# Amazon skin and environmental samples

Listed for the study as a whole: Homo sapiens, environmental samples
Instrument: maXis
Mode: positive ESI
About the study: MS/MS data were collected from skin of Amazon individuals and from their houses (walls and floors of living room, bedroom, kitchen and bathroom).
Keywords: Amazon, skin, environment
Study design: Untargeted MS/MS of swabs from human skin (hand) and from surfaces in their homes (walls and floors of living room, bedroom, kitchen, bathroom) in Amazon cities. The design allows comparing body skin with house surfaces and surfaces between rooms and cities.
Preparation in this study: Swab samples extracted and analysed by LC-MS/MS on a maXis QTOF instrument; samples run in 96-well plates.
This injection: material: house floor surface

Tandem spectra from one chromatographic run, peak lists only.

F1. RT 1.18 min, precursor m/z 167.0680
Peak m/z | rel. int.
---: | ---:
94.0621 | 485
95.0499 | 462
98.0996 | 485
98.9553 | 470
106.0357 | 470
107.0495 | 409
109.0685 | 538
111.0855 | 576
120.0792 | 712
123.0550 | 879
123.0786 | 326
124.0453 | 417
125.0605 | 318
125.0828 | 614
126.9485 | 546
126.9911 | 333
127.0672 | 333
127.1098 | 265
139.9833 | 394
141.0508 | 470
142.9888 | 386
143.9986 | 591
144.9616 | 704
145.0574 | 401
147.9763 | 546
149.0253 | 394
149.0957 | 333
149.9660 | 818
150.0257 | 394
151.0392 | 311
153.0936 | 401
157.0272 | 424
158.0228 | 318
158.0403 | 341
161.0132 | 326
167.0707 | 1000

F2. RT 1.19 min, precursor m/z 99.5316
Peak m/z | rel. int.
---: | ---:
98.9837 | 1000
99.0451 | 789

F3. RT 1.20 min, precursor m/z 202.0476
Peak m/z | rel. int.
---: | ---:
91.0536 | 199
95.0500 | 158
97.0647 | 310
99.0472 | 146
102.0913 | 167
105.0350 | 155
107.0515 | 205
107.0886 | 155
113.0597 | 164
124.0843 | 173
137.0949 | 179
138.0635 | 167
141.0438 | 188
142.0988 | 188
143.0699 | 188
143.1088 | 173
144.1036 | 190
149.1346 | 164
155.0604 | 158
155.1066 | 176
158.1153 | 155
161.0209 | 185
167.0860 | 196
169.0293 | 173
171.0826 | 155
172.0747 | 164
173.1195 | 182
177.9845 | 188
178.1118 | 185
181.0798 | 155
182.9573 | 193
183.1046 | 161
190.0431 | 182
193.0422 | 164
193.0974 | 199
202.0475 | 1000

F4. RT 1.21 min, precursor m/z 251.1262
Peak m/z | rel. int.
---: | ---:
81.0314 | 119
107.0886 | 150
109.0976 | 108
119.0322 | 134
119.0886 | 131
120.0778 | 126
132.0134 | 176
133.1052 | 204
137.0143 | 110
137.0433 | 223
139.0722 | 117
148.0876 | 126
149.9831 | 101
157.0744 | 138
171.0514 | 138
187.0267 | 152
188.1104 | 138
191.0695 | 138
198.0909 | 110
201.0764 | 112
204.0303 | 124
207.0944 | 122
209.0761 | 129
209.1278 | 119
209.1537 | 155
210.0891 | 119
211.0152 | 117
217.1234 | 117
229.1465 | 124
233.1878 | 115
234.0842 | 110
235.1287 | 105
239.0961 | 208
239.1207 | 155
243.1277 | 129
251.1274 | 1000

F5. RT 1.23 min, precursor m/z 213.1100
Peak m/z | rel. int.
---: | ---:
93.0698 | 249
97.0255 | 306
101.0555 | 301
105.0370 | 428
110.0174 | 382
111.0792 | 347
114.0948 | 711
117.0708 | 266
124.0887 | 260
125.0628 | 289
125.9871 | 318
131.0929 | 341
132.0408 | 277
133.0478 | 393
135.1197 | 410
141.0579 | 428
145.0286 | 347
149.1346 | 382
152.0769 | 272
153.0899 | 295
154.1260 | 301
155.1040 | 364
168.0124 | 335
170.0777 | 254
170.0958 | 249
177.0928 | 422
184.0507 | 312
192.0545 | 277
193.0504 | 335
195.0693 | 277
195.0971 | 515
195.1249 | 254
196.1092 | 260
197.0876 | 301
205.2076 | 353
213.1097 | 1000

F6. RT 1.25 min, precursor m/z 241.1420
Peak m/z | rel. int.
---: | ---:
99.0451 | 356
99.0807 | 386
102.0934 | 417
105.0340 | 350
105.0737 | 331
109.0644 | 534
116.1006 | 350
121.0973 | 399
130.1606 | 491
138.0612 | 411
141.0509 | 337
142.0751 | 411
145.1005 | 466
150.0951 | 380
161.1041 | 337
166.1673 | 411
173.0149 | 393
180.0649 | 656
181.1216 | 399
182.0576 | 362
182.0779 | 374
182.1032 | 362
183.1003 | 515
183.1510 | 344
195.1360 | 374
198.9116 | 466
199.0939 | 337
201.1864 | 386
217.1468 | 399
222.1112 | 350
223.0464 | 356
223.1346 | 350
225.0959 | 405
225.1436 | 337
226.1171 | 479
241.1391 | 1000

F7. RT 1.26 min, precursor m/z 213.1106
Peak m/z | rel. int.
---: | ---:
91.0517 | 899
97.0294 | 513
97.9914 | 495
109.0623 | 578
110.9724 | 486
113.0745 | 596
114.0660 | 716
125.9859 | 789
134.0595 | 541
136.9306 | 587
139.0792 | 541
150.0419 | 569
151.0563 | 633
151.0759 | 495
154.0915 | 495
154.1186 | 532
159.0717 | 523
166.0982 | 560
167.0013 | 541
170.0809 | 844
172.1347 | 578
172.1530 | 513
174.0729 | 661
181.0236 | 495
181.0878 | 495
183.0353 | 596
185.0473 | 587
185.1009 | 495
187.0050 | 669
194.0683 | 513
196.0564 | 688
196.0961 | 624
197.0849 | 513
204.1269 | 605
209.0272 | 513
213.1131 | 1000

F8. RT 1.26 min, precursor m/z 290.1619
Peak m/z | rel. int.
---: | ---:
89.0653 | 219
109.0644 | 183
111.0374 | 191
114.0660 | 576
123.0427 | 471
123.0765 | 201
128.0687 | 201
129.0515 | 216
133.0869 | 180
139.0378 | 608
143.1030 | 201
144.1036 | 201
147.0443 | 183
155.0406 | 209
159.0015 | 180
173.0672 | 201
183.1160 | 227
185.1961 | 234
188.1268 | 183
193.1195 | 227
195.0805 | 205
207.0715 | 245
212.1690 | 198
224.1126 | 212
225.1048 | 176
233.0907 | 302
234.9519 | 230
237.1848 | 288
239.0500 | 263
246.1626 | 187
251.0368 | 183
266.2282 | 234
267.0170 | 191
271.0343 | 219
271.1653 | 230
290.1588 | 1000

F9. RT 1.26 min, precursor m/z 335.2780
Peak m/z | rel. int.
---: | ---:
102.0914 | 536
105.0330 | 437
109.0291 | 589
122.0245 | 589
131.0626 | 473
139.0769 | 446
146.0576 | 616
151.1003 | 482
152.0965 | 473
153.0592 | 473
157.0895 | 518
171.9913 | 446
172.0748 | 571
177.1156 | 429
179.0656 | 437
183.0986 | 705
187.0431 | 545
195.1237 | 1000
199.0967 | 473
205.1270 | 571
216.0204 | 509
223.1078 | 437
227.1407 | 509
234.1238 | 437
241.1046 | 669
244.1145 | 545
249.9795 | 607
255.0721 | 455
263.0749 | 643
291.2550 | 589
292.2057 | 491
312.0029 | 536
317.2075 | 437
318.6538 | 491
327.6740 | 553
333.2758 | 607

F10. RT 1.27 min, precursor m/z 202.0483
Peak m/z | rel. int.
---: | ---:
83.0898 | 297
85.0255 | 229
87.0466 | 237
91.0517 | 250
94.0737 | 237
97.0686 | 220
98.0622 | 242
102.0552 | 259
102.0905 | 254
105.0310 | 301
123.0831 | 284
125.0606 | 250
125.0975 | 487
127.0382 | 246
127.0718 | 237
138.9995 | 233
139.0722 | 220
141.0580 | 335
141.0877 | 225
141.1453 | 237
143.1058 | 233
156.1380 | 254
157.0871 | 280
159.0366 | 237
163.1495 | 237
166.0469 | 225
167.1074 | 339
180.0709 | 233
183.0965 | 254
183.1050 | 284
184.1406 | 292
185.0203 | 242
185.0706 | 246
191.0530 | 263
192.0876 | 250
202.0485 | 1000

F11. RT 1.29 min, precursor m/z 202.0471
Peak m/z | rel. int.
---: | ---:
86.0681 | 128
91.0517 | 99
95.0829 | 99
97.0980 | 160
99.0793 | 140
105.0350 | 142
107.0886 | 142
111.0813 | 135
113.0616 | 117
115.9764 | 128
128.1137 | 151
130.9988 | 110
138.0518 | 106
140.1150 | 110
141.0697 | 146
141.0922 | 131
143.1087 | 144
156.1355 | 122
158.9990 | 101
160.9692 | 115
167.0734 | 155
167.1100 | 149
178.9696 | 124
181.0637 | 131
183.1011 | 304
184.0588 | 106
184.1046 | 302
184.1372 | 117
185.0812 | 180
185.1149 | 110
189.0640 | 160
190.0711 | 162
193.0338 | 110
198.1384 | 106
199.0658 | 104
202.0458 | 1000

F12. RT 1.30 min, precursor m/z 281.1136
Peak m/z | rel. int.
---: | ---:
105.0330 | 485
107.0865 | 325
111.0771 | 308
119.0864 | 349
127.1457 | 278
130.0530 | 361
143.1054 | 337
149.0249 | 876
150.0220 | 367
151.1066 | 290
151.1540 | 426
152.0548 | 296
152.0794 | 296
153.0532 | 373
155.1148 | 331
163.1494 | 284
168.0537 | 337
171.1398 | 402
179.0842 | 284
180.0646 | 337
187.0784 | 278
192.1041 | 391
194.0323 | 343
199.0966 | 325
200.0572 | 349
203.1084 | 320
204.0871 | 284
205.0822 | 302
211.1711 | 367
222.0282 | 331
251.0619 | 426
262.0891 | 461
265.1534 | 367
271.1095 | 284
279.1621 | 343
281.1142 | 1000

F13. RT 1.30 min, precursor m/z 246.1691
Peak m/z | rel. int.
---: | ---:
85.0328 | 455
85.1025 | 464
87.0428 | 464
99.0807 | 473
107.0474 | 500
119.0821 | 573
123.0831 | 391
125.0583 | 527
132.0997 | 1000
134.0748 | 709
139.1120 | 409
142.0419 | 627
143.0174 | 482
144.1394 | 545
146.0422 | 509
156.1019 | 373
161.1293 | 436
165.0289 | 582
167.0423 | 436
173.0828 | 364
181.0985 | 400
183.0756 | 427
184.1505 | 518
186.1089 | 482
190.1116 | 427
201.1221 | 573
210.1554 | 364
211.1393 | 464
211.1740 | 600
216.1314 | 600
217.0530 | 563
227.0388 | 518
229.0171 | 436
229.1766 | 491
236.1021 | 673
236.1571 | 718

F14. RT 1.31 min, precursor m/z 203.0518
Peak m/z | rel. int.
---: | ---:
84.0895 | 157
86.0589 | 141
97.0255 | 157
98.9739 | 165
101.0595 | 144
102.0917 | 160
103.0397 | 173
116.0235 | 141
125.0973 | 291
139.1120 | 152
141.0886 | 152
141.1099 | 197
143.1065 | 221
144.0988 | 208
146.0600 | 341
149.0170 | 179
155.1024 | 147
156.1364 | 165
157.1094 | 171
157.1443 | 197
161.1091 | 152
167.0372 | 171
176.9886 | 147
178.1118 | 181
179.0337 | 141
180.0673 | 157
182.0710 | 141
182.0897 | 141
184.1532 | 195
185.1203 | 163
185.1392 | 155
186.0791 | 155
187.0457 | 171
188.0713 | 501
201.1638 | 147
203.0509 | 1000

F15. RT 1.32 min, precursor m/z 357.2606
Peak m/z | rel. int.
---: | ---:
105.0309 | 170
112.0536 | 224
114.0639 | 164
125.0961 | 186
126.1054 | 199
137.9911 | 218
164.9829 | 158
172.9756 | 155
180.0677 | 451
181.0461 | 202
181.0746 | 164
183.0676 | 161
183.0984 | 233
184.1046 | 196
186.0872 | 237
195.1082 | 170
199.1640 | 145
201.0989 | 218
202.0643 | 214
207.0662 | 151
211.0324 | 180
211.0960 | 177
214.0467 | 218
230.0954 | 221
234.1237 | 274
238.1011 | 183
271.9777 | 180
277.0767 | 211
291.0310 | 148
313.0607 | 208
321.2104 | 199
324.0099 | 155
339.2068 | 199
341.0694 | 192
355.2835 | 290
357.2611 | 1000

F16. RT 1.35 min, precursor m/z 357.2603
Peak m/z | rel. int.
---: | ---:
92.0618 | 291
105.0350 | 307
114.0665 | 349
120.0472 | 402
139.1143 | 402
157.0831 | 328
162.0543 | 556
163.0098 | 397
171.1007 | 296
178.0906 | 275
180.0618 | 360
181.0816 | 683
181.1306 | 265
182.0897 | 312
183.0958 | 958
183.1536 | 270
199.0629 | 312
199.0933 | 513
199.1387 | 270
201.0820 | 376
211.1682 | 291
224.0739 | 312
227.0595 | 328
228.1664 | 281
243.1772 | 481
245.0689 | 275
247.1241 | 302
249.0624 | 349
254.1204 | 307
255.0498 | 312
259.0340 | 281
269.1620 | 381
295.1936 | 339
317.1826 | 302
355.2810 | 529
357.2597 | 1000

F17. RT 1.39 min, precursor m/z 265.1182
Peak m/z | rel. int.
---: | ---:
91.0539 | 78
102.0571 | 50
115.0724 | 39
129.0668 | 182
130.0502 | 1000
130.0720 | 44
131.0511 | 154
131.0761 | 58
136.0734 | 78
137.0747 | 44
141.0885 | 44
147.0754 | 89
148.0802 | 51
149.0956 | 48
151.0782 | 43
152.0719 | 45
155.0999 | 45
173.0922 | 43
187.0636 | 46
188.0671 | 39
189.1292 | 39
205.0650 | 45
205.1399 | 44
219.1168 | 78
220.1509 | 40
223.0512 | 47
223.0957 | 56
235.0797 | 44
236.0958 | 52
247.1079 | 172
247.1396 | 43
248.0906 | 135
248.2660 | 44
252.1813 | 49
254.0347 | 43
265.1218 | 530

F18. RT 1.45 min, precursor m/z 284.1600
Peak m/z | rel. int.
---: | ---:
99.0454 | 78
102.0909 | 93
103.0789 | 118
114.0655 | 612
115.0653 | 87
121.0688 | 98
129.0876 | 80
137.1353 | 83
139.0815 | 87
143.1086 | 108
152.0640 | 117
153.0738 | 90
153.0911 | 115
166.9755 | 96
171.1345 | 81
173.1011 | 81
183.0981 | 303
184.1044 | 136
185.0796 | 80
187.1708 | 80
193.0862 | 78
194.0682 | 108
201.1862 | 81
205.1563 | 95
217.0646 | 93
231.1732 | 89
242.2449 | 96
242.9974 | 90
243.2361 | 112
257.0698 | 95
263.0392 | 86
265.1187 | 86
265.2234 | 89
266.1457 | 138
268.1681 | 77
284.1597 | 1000

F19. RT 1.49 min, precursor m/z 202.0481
Peak m/z | rel. int.
---: | ---:
82.0079 | 263
88.0791 | 407
95.0868 | 273
101.0555 | 234
102.0914 | 282
103.0346 | 230
104.0411 | 215
105.0330 | 282
109.1018 | 297
113.0587 | 258
116.0706 | 498
123.0743 | 340
125.0931 | 507
135.0804 | 368
137.0912 | 273
141.0923 | 278
141.9637 | 278
143.1078 | 225
156.9874 | 302
157.1419 | 297
158.0803 | 392
158.1232 | 278
160.0964 | 278
161.1294 | 273
165.0928 | 211
167.0681 | 273
167.1076 | 483
169.0862 | 206
170.0285 | 359
183.1036 | 387
184.1009 | 302
184.1345 | 330
185.0765 | 263
185.1093 | 330
199.0630 | 306
202.0518 | 1000

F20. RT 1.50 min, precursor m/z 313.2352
Peak m/z | rel. int.
---: | ---:
105.0330 | 70
107.0845 | 106
114.0682 | 68
130.1583 | 66
144.0106 | 77
150.0950 | 68
153.0887 | 84
153.9583 | 67
154.1186 | 60
159.1319 | 83
165.1285 | 67
167.0732 | 59
168.9440 | 66
175.1474 | 73
180.0878 | 301
181.0845 | 81
183.1003 | 83
197.0618 | 58
198.0350 | 80
199.0546 | 64
205.1137 | 64
210.1122 | 66
211.0845 | 66
217.1439 | 72
251.1786 | 64
252.1626 | 80
259.8699 | 62
263.9883 | 67
266.1115 | 60
266.1763 | 63
271.1194 | 59
279.1522 | 62
293.2160 | 71
308.9658 | 70
311.1712 | 68
313.2348 | 1000

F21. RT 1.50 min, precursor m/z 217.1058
Peak m/z | rel. int.
---: | ---:
86.0607 | 302
111.0777 | 217
125.0940 | 213
135.0804 | 208
138.0986 | 260
141.0910 | 217
144.0808 | 243
145.0526 | 272
156.1341 | 226
157.0821 | 221
160.0310 | 226
163.0733 | 272
170.1166 | 247
172.1348 | 243
173.0855 | 226
173.1404 | 247
175.0816 | 213
176.9291 | 208
177.0495 | 272
181.0915 | 196
182.0871 | 234
183.1060 | 213
185.1339 | 204
192.0381 | 213
196.0564 | 281
198.1431 | 243
199.0322 | 285
199.0591 | 213
199.0939 | 217
199.1512 | 251
200.1515 | 268
201.0821 | 234
201.1479 | 234
206.0858 | 311
207.0544 | 208
217.1042 | 1000

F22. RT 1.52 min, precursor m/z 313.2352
Peak m/z | rel. int.
---: | ---:
102.0913 | 190
105.0839 | 156
114.0681 | 361
130.0607 | 176
132.1024 | 134
141.0909 | 139
141.1570 | 170
152.0793 | 142
154.9984 | 131
156.0794 | 153
165.0926 | 142
167.0628 | 153
169.0214 | 139
172.0851 | 247
180.0865 | 622
181.0865 | 196
183.1008 | 739
184.1045 | 136
195.1017 | 173
212.1776 | 236
213.1029 | 170
214.0844 | 179
221.1166 | 165
224.0560 | 151
233.2241 | 139
234.0780 | 190
235.2597 | 205
251.1280 | 148
260.0524 | 173
266.1876 | 168
269.1652 | 145
270.1838 | 182
273.0737 | 205
283.1120 | 134
296.1234 | 173
313.2342 | 1000

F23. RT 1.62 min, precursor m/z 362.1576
Peak m/z | rel. int.
---: | ---:
118.0840 | 199
133.0822 | 163
139.1073 | 170
140.9588 | 193
141.0508 | 180
150.0878 | 170
155.0690 | 258
165.0697 | 167
180.0663 | 343
181.0501 | 317
181.0848 | 209
183.0998 | 1000
184.0989 | 177
185.1019 | 160
188.0756 | 235
190.1417 | 173
193.1194 | 177
199.0593 | 484
202.0461 | 382
203.0508 | 399
205.0982 | 399
219.1669 | 177
226.1140 | 193
243.1338 | 190
249.0593 | 225
261.1436 | 225
262.0472 | 186
270.1512 | 219
274.0965 | 180
295.0570 | 180
303.0893 | 209
309.2208 | 183
315.1359 | 193
317.1331 | 186
336.0360 | 199
360.2285 | 193

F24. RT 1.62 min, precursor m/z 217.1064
Peak m/z | rel. int.
---: | ---:
93.0679 | 303
99.0431 | 761
99.0807 | 255
102.0974 | 250
123.0831 | 282
128.9815 | 234
139.0721 | 255
140.0821 | 250
141.0933 | 277
142.0869 | 335
144.0808 | 245
153.0886 | 245
153.1305 | 346
155.1120 | 266
157.0994 | 319
158.0813 | 425
158.9187 | 367
159.0992 | 239
171.0305 | 282
171.0643 | 356
172.0747 | 308
173.0514 | 239
173.0776 | 362
174.0886 | 394
181.0503 | 330
181.0858 | 277
183.0944 | 245
183.1414 | 261
187.0865 | 277
198.1478 | 362
199.1443 | 372
200.0993 | 319
200.1280 | 319
205.0737 | 314
215.0659 | 340
217.1050 | 1000

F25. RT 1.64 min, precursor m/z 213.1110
Peak m/z | rel. int.
---: | ---:
83.0518 | 546
99.0453 | 620
114.0893 | 648
117.0881 | 444
118.0754 | 694
119.0864 | 731
125.0581 | 444
134.0604 | 454
137.0539 | 472
143.9938 | 481
148.9792 | 537
149.1394 | 592
151.0074 | 491
152.1087 | 565
153.0961 | 435
153.1231 | 491
155.0084 | 472
155.1099 | 861
168.1001 | 435
170.0440 | 583
170.0829 | 519
170.1212 | 592
172.0721 | 667
176.1143 | 472
179.1082 | 574
184.0776 | 870
185.1075 | 537
193.9907 | 602
195.0631 | 417
195.0982 | 1000
195.1143 | 472
195.1415 | 463
196.0953 | 481
196.1315 | 528
199.0658 | 556
201.0520 | 583

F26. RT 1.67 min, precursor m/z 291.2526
Peak m/z | rel. int.
---: | ---:
89.0598 | 282
99.0431 | 359
101.0635 | 412
103.0922 | 323
113.0639 | 294
114.0660 | 335
121.0973 | 347
123.0480 | 394
133.0845 | 694
139.0359 | 1000
140.0385 | 523
140.1080 | 453
141.0107 | 329
142.0514 | 271
145.0358 | 341
151.0953 | 282
155.0727 | 323
159.1043 | 306
163.0476 | 300
165.0554 | 406
165.1310 | 288
177.1095 | 353
185.1825 | 376
187.0295 | 347
193.1775 | 276
197.0848 | 312
207.0658 | 353
207.1373 | 300
212.0404 | 294
214.1340 | 388
217.0735 | 323
227.0058 | 271
251.0350 | 523
255.1578 | 382
264.9775 | 300
291.2557 | 894

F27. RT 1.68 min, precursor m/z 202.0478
Peak m/z | rel. int.
---: | ---:
86.0607 | 208
91.0498 | 126
97.0666 | 256
102.0954 | 162
107.0845 | 135
109.0686 | 184
109.1028 | 140
113.0954 | 126
115.0341 | 130
117.9329 | 159
121.1017 | 152
127.0471 | 155
137.1004 | 138
139.0065 | 147
140.1093 | 155
141.1032 | 179
142.0893 | 147
143.1054 | 142
149.0642 | 133
155.1037 | 140
156.1093 | 152
156.1374 | 150
157.0761 | 152
158.1265 | 162
159.9128 | 123
160.0410 | 155
165.0493 | 140
165.0918 | 205
167.1040 | 174
181.0878 | 193
183.1007 | 324
183.1402 | 210
184.0723 | 123
184.1005 | 126
184.1370 | 142
202.0475 | 1000

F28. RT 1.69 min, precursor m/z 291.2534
Peak m/z | rel. int.
---: | ---:
97.0666 | 323
97.0999 | 271
105.0371 | 323
114.0681 | 469
114.0918 | 276
119.0452 | 292
123.0424 | 281
124.0510 | 276
125.0938 | 870
126.0675 | 312
133.0823 | 266
139.0384 | 1000
147.0467 | 318
151.0977 | 651
160.0586 | 286
161.0587 | 240
165.0560 | 484
172.0773 | 375
176.0932 | 255
181.0905 | 240
199.0714 | 276
207.0601 | 276
212.1690 | 312
227.0598 | 255
230.1618 | 307
232.9875 | 271
233.1575 | 307
239.1299 | 339
249.0445 | 260
255.1610 | 333
258.0367 | 302
265.1200 | 292
272.0335 | 276
272.1154 | 276
273.1166 | 365
281.1021 | 365

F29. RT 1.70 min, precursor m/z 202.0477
Peak m/z | rel. int.
---: | ---:
89.0257 | 137
95.0888 | 179
96.0411 | 203
97.0647 | 219
97.1019 | 174
97.9934 | 166
102.0917 | 177
104.9984 | 145
110.0383 | 140
113.0935 | 127
125.0960 | 148
127.0736 | 261
129.0222 | 140
129.1194 | 169
132.0477 | 158
140.1080 | 129
141.0910 | 145
142.1223 | 135
143.0579 | 164
143.1035 | 148
149.0958 | 145
155.1025 | 169
156.1386 | 419
159.9480 | 142
161.0927 | 150
168.1208 | 190
171.0852 | 137
180.0913 | 185
182.1274 | 174
183.1012 | 356
183.1349 | 142
185.1144 | 145
191.0586 | 158
192.0932 | 214
200.0657 | 140
202.0468 | 1000

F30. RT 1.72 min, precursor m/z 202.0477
Peak m/z | rel. int.
---: | ---:
83.0862 | 267
84.0877 | 177
89.0614 | 167
95.0888 | 191
97.0314 | 167
99.0293 | 240
99.0808 | 205
102.0935 | 243
103.0398 | 222
123.0766 | 285
124.0843 | 219
139.0722 | 226
141.1022 | 160
146.0601 | 170
149.0983 | 250
155.1105 | 198
156.1378 | 354
157.0996 | 170
167.0322 | 174
167.0723 | 247
167.1036 | 226
174.1019 | 212
176.1461 | 212
183.1004 | 392
183.1355 | 243
184.1006 | 240
184.1452 | 142
185.0798 | 153
185.1015 | 222
185.1194 | 292
185.1556 | 174
187.1302 | 146
190.0597 | 240
192.0767 | 226
199.0636 | 174
202.0486 | 1000

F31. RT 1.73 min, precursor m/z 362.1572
Peak m/z | rel. int.
---: | ---:
105.0345 | 153
114.0682 | 132
118.0668 | 149
121.0996 | 107
139.0699 | 105
140.0516 | 124
156.0821 | 113
162.1025 | 120
177.0708 | 113
177.1131 | 107
180.0638 | 126
181.0769 | 120
183.0986 | 1000
184.0670 | 109
184.1021 | 113
185.0231 | 134
195.0889 | 130
197.0766 | 128
199.0596 | 161
200.0601 | 115
202.0487 | 329
203.0377 | 120
205.0796 | 132
205.1280 | 141
209.1538 | 111
213.1026 | 111
215.0515 | 109
225.0880 | 128
228.9692 | 134
229.1527 | 134
266.1181 | 233
284.0833 | 126
339.0021 | 182
339.0350 | 115
343.1841 | 138
347.0880 | 157

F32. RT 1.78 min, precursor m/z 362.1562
Peak m/z | rel. int.
---: | ---:
124.0754 | 193
132.0979 | 183
140.0463 | 180
141.0496 | 202
146.0603 | 159
154.0125 | 177
155.0728 | 168
159.1143 | 187
163.0733 | 156
179.0657 | 162
180.0727 | 193
181.0728 | 211
183.1003 | 1000
183.1483 | 159
184.1018 | 180
188.0706 | 554
194.0628 | 168
194.1210 | 159
194.9722 | 177
195.1194 | 327
199.0643 | 287
199.0855 | 171
201.0652 | 257
202.0470 | 153
205.0981 | 431
205.1365 | 162
206.0943 | 183
211.0441 | 193
212.1719 | 171
217.0853 | 183
231.0676 | 174
241.0667 | 190
242.0594 | 165
259.1077 | 174
273.1561 | 171
305.0435 | 159

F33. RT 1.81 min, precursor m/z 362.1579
Peak m/z | rel. int.
---: | ---:
105.0330 | 144
118.0906 | 153
123.0479 | 146
130.0858 | 129
140.0501 | 176
155.0704 | 127
165.0873 | 127
168.0667 | 118
180.0625 | 146
180.0887 | 133
181.0590 | 120
183.0985 | 1000
183.1565 | 170
184.1014 | 178
185.0880 | 144
188.0718 | 308
202.0496 | 230
204.8149 | 163
205.0973 | 262
215.0981 | 118
215.1419 | 129
219.0318 | 105
221.0282 | 131
229.1117 | 120
240.0193 | 118
247.0931 | 123
272.1254 | 112
307.0434 | 105
322.2270 | 174
326.2004 | 120
327.2820 | 133
334.1221 | 120
344.1349 | 114
346.1441 | 127
347.1324 | 161
360.2641 | 112

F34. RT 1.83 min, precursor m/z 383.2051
Peak m/z | rel. int.
---: | ---:
167.1065 | 300
180.0648 | 279
180.0861 | 300
180.9622 | 279
181.0731 | 342
184.0562 | 295
184.0978 | 274
184.1291 | 274
188.0743 | 584
189.0757 | 363
192.0464 | 311
199.0874 | 458
202.0494 | 537
205.0967 | 742
210.0634 | 353
211.0529 | 300
221.0402 | 274
221.1012 | 279
223.0929 | 821
223.1406 | 442
225.0725 | 305
225.1089 | 1000
227.1468 | 342
230.0534 | 279
252.0702 | 511
259.0662 | 274
259.9982 | 447
261.0925 | 342
267.1602 | 368
269.2243 | 342
280.1298 | 295
284.0866 | 347
358.0851 | 284
365.1432 | 437
366.0822 | 311
381.1255 | 274

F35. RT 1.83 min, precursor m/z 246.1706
Peak m/z | rel. int.
---: | ---:
85.0256 | 487
85.0384 | 296
93.0680 | 265
105.0290 | 327
105.0677 | 288
109.9049 | 212
123.1163 | 270
132.0272 | 239
132.0523 | 252
134.0980 | 195
144.1037 | 226
153.0913 | 221
155.1174 | 252
158.9715 | 203
169.0475 | 226
171.0670 | 212
172.0905 | 234
185.1274 | 221
186.0494 | 190
186.1160 | 270
187.1038 | 261
190.0432 | 261
191.1026 | 265
199.0996 | 221
202.1295 | 310
209.1222 | 288
209.1481 | 203
211.1393 | 199
212.1286 | 208
227.0779 | 265
228.1667 | 252
229.0745 | 230
231.0677 | 425
231.1312 | 190
235.0923 | 314
246.1693 | 1000

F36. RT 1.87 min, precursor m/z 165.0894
Peak m/z | rel. int.
---: | ---:
91.0574 | 354
95.0848 | 256
100.9935 | 302
105.0635 | 231
107.0471 | 236
115.9999 | 205
119.0712 | 226
119.0886 | 574
119.9775 | 220
120.0777 | 236
121.1016 | 256
123.0339 | 379
123.0782 | 400
124.0715 | 297
125.0961 | 328
131.1035 | 297
133.0868 | 302
137.9841 | 164
138.0541 | 215
141.9803 | 267
145.9927 | 256
147.0443 | 185
147.0804 | 292
147.9739 | 251
149.0241 | 292
149.0933 | 251
165.0913 | 1000

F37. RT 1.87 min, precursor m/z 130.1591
Peak m/z | rel. int.
---: | ---:
84.0457 | 113
97.9874 | 123
100.0358 | 183
109.0415 | 125
111.0394 | 102
111.0771 | 43
113.0586 | 117
124.9783 | 125
127.0548 | 109
130.1575 | 1000

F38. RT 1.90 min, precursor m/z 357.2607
Peak m/z | rel. int.
---: | ---:
105.0333 | 452
106.0828 | 260
114.0660 | 308
120.0473 | 332
143.1064 | 476
169.1223 | 212
171.0279 | 221
173.1273 | 399
174.1516 | 404
175.1210 | 327
179.0656 | 250
180.0662 | 846
181.0744 | 365
182.0763 | 240
183.0984 | 914
183.1375 | 303
185.1099 | 250
187.0865 | 236
187.1110 | 317
189.0933 | 303
194.0793 | 269
195.0638 | 231
197.0765 | 245
200.1022 | 192
207.1373 | 226
236.0294 | 284
245.0689 | 226
250.0501 | 293
273.0541 | 212
279.0890 | 308
280.9820 | 231
283.6911 | 260
298.1831 | 260
355.1820 | 216
355.2789 | 510
357.2602 | 1000

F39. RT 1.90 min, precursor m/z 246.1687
Peak m/z | rel. int.
---: | ---:
83.0952 | 219
84.0458 | 379
88.0809 | 262
103.0659 | 325
105.0289 | 320
107.0716 | 330
113.0258 | 350
121.0995 | 286
127.0785 | 345
129.0699 | 243
137.0356 | 325
141.0178 | 243
142.1225 | 291
144.9927 | 359
153.0555 | 277
153.0862 | 228
165.1259 | 238
172.0330 | 257
185.1311 | 228
186.1089 | 233
186.1279 | 364
187.0950 | 447
193.1195 | 248
195.0305 | 257
199.0638 | 262
204.9258 | 257
209.1192 | 257
210.0401 | 315
211.1682 | 257
215.0980 | 417
217.0764 | 286
222.1348 | 291
231.0736 | 252
233.0135 | 281
237.1419 | 330
246.1722 | 1000

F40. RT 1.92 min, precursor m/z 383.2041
Peak m/z | rel. int.
---: | ---:
100.1163 | 229
126.1031 | 240
128.9859 | 294
146.0647 | 258
161.0106 | 222
180.0630 | 207
183.0945 | 549
184.1002 | 215
188.0585 | 204
191.0968 | 225
197.1154 | 240
198.9394 | 193
199.0909 | 196
199.2340 | 258
202.0457 | 240
203.0459 | 262
205.0962 | 415
206.0672 | 236
209.0787 | 207
216.0111 | 255
219.0815 | 255
221.0798 | 269
221.1875 | 196
223.0949 | 1000
225.1077 | 640
226.1169 | 255
235.0858 | 204
243.0872 | 200
247.0240 | 200
252.0704 | 367
253.0895 | 240
269.1195 | 276
300.9425 | 240
337.9518 | 204
359.2291 | 204
381.1292 | 215
